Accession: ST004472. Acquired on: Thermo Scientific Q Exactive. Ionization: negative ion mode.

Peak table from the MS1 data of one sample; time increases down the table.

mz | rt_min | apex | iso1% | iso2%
235.133 | 2.68 | 1.2e5 | - | -
315.075 | 2.69 | 6.0e5 | - | -
357.149 | 2.69 | 5.5e5 | 25 | -
510.289 | 2.69 | 5.5e5 | 24 | -
389.175 | 2.69 | 4.4e5 | - | -
667.255 | 2.69 | 4.2e5 | 30 | -
510.252 | 2.69 | 4.0e5 | 27 | -
345.149 | 2.69 | 3.7e5 | - | -
387.211 | 2.69 | 3.5e5 | - | -
345.185 | 2.69 | 3.4e5 | 28 | -
221.154 | 2.69 | 3.3e5 | - | -
343.134 | 2.69 | 2.2e5 | - | -
141.092 | 2.69 | 2.1e5 | - | -
349.167 | 2.69 | 2.0e5 | 56 | -
558.291 | 2.69 | 1.5e5 | - | -
219.175 | 2.69 | 1.4e5 | - | -
384.201 | 2.69 | 1.3e5 | - | -
381.191 | 2.69 | 7.5e5 | 24 | -
359.165 | 2.69 | 7.2e5 | - | -
253.087 | 2.69 | 4.1e5 | 19 | -
237.092 | 2.69 | 3.7e5 | - | -
533.288 | 2.69 | 1.7e5 | - | -
180.033 | 2.69 | 1.1e5 | - | -
200.075 | 2.70 | 7.7e5 | - | -
269.610 | 2.70 | 3.0e5 | - | -
529.256 | 2.71 | 6.6e5 | 31 | -
219.139 | 2.71 | 1.2e5 | - | -
514.263 | 2.71 | 1.2e5 | - | -
179.034 | 2.71 | 6.2e5 | - | -
145.087 | 2.71 | 2.7e5 | - | -
107.050 | 2.71 | 2.5e5 | - | -
229.044 | 2.71 | 1.3e5 | - | -
509.289 | 2.72 | 7.5e5 | - | -
269.118 | 2.72 | 7.2e5 | - | -
417.054 | 2.72 | 2.3e5 | - | -
467.243 | 2.72 | 2.1e5 | - | -
239.107 | 2.72 | 2.0e5 | - | -
390.180 | 2.72 | 1.3e5 | - | -
145.050 | 2.72 | 1.1e5 | - | -
498.288 | 2.73 | 8.0e5 | 29 | -
417.597 | 2.73 | 3.6e5 | - | -
496.272 | 2.73 | 3.3e5 | 35 | -
243.196 | 2.73 | 3.0e5 | - | -
360.168 | 2.73 | 2.2e5 | - | -
397.185 | 2.73 | 2.2e5 | - | -
239.178 | 2.73 | 1.6e5 | - | -
222.059 | 2.73 | 1.6e5 | - | -
462.294 | 2.73 | 1.6e5 | - | -
270.116 | 2.73 | 1.5e5 | - | -
173.045 | 2.73 | 1.4e5 | - | -
621.399 | 2.73 | 1.3e5 | - | -
389.076 | 2.73 | 1.2e5 | - | -
477.279 | 2.73 | 1.2e5 | - | -
433.227 | 2.73 | 9.5e5 | 25 | -
405.207 | 2.73 | 9.4e5 | 32 | -
456.168 | 2.73 | 6.9e5 | 28 | -
213.149 | 2.73 | 5.8e5 | - | -
361.187 | 2.73 | 5.1e5 | 23 | -
371.065 | 2.73 | 4.9e5 | 31 | -
437.240 | 2.73 | 4.9e5 | 34 | -
437.289 | 2.73 | 4.5e5 | 31 | -
483.272 | 2.73 | 4.1e5 | 25 | -
262.620 | 2.73 | 3.6e5 | - | -
178.844 | 2.73 | 3.1e5 | - | -
417.042 | 2.73 | 3.0e5 | - | -
532.366 | 2.73 | 2.8e5 | 42 | -
436.244 | 2.73 | 2.1e5 | - | -
359.047 | 2.73 | 2.1e5 | - | -
459.332 | 2.73 | 2.0e5 | - | -
279.160 | 2.73 | 1.5e5 | - | -
346.152 | 2.73 | 1.2e5 | - | -
127.112 | 2.73 | 1.1e5 | - | -
213.113 | 2.73 | 1.1e5 | - | -
420.249 | 2.74 | 2.8e5 | - | -
299.026 | 2.74 | 2.3e5 | - | -
440.227 | 2.74 | 1.7e5 | - | -
241.144 | 2.74 | 1.7e5 | - | -
305.119 | 2.74 | 1.6e5 | - | -
241.087 | 2.74 | 1.2e5 | - | -
463.306 | 2.74 | 1.2e5 | - | -
235.170 | 2.74 | 1.1e5 | - | -
237.149 | 2.74 | 4.6e5 | - | -
447.063 | 2.74 | 3.0e5 | - | -
250.993 | 2.74 | 1.7e5 | - | -
329.096 | 2.74 | 1.6e5 | - | -
267.102 | 2.74 | 1.4e5 | - | -
152.035 | 2.74 | 1.3e5 | - | -
395.274 | 2.74 | 1.3e5 | - | -
214.144 | 2.74 | 1.2e5 | - | -
373.144 | 2.74 | 1.2e5 | - | -
277.144 | 2.74 | 1.2e5 | - | -
749.496 | 2.74 | 1.1e5 | - | -
180.038 | 2.74 | 1.1e5 | - | -
167.144 | 2.74 | 1.1e5 | - | -
270.928 | 2.75 | 8.0e5 | - | -
454.170 | 2.75 | 7.3e5 | 24 | -
476.276 | 2.75 | 3.9e5 | - | -
195.024 | 2.75 | 3.1e5 | - | -
619.255 | 2.75 | 2.6e5 | - | -
349.202 | 2.75 | 1.5e5 | - | -
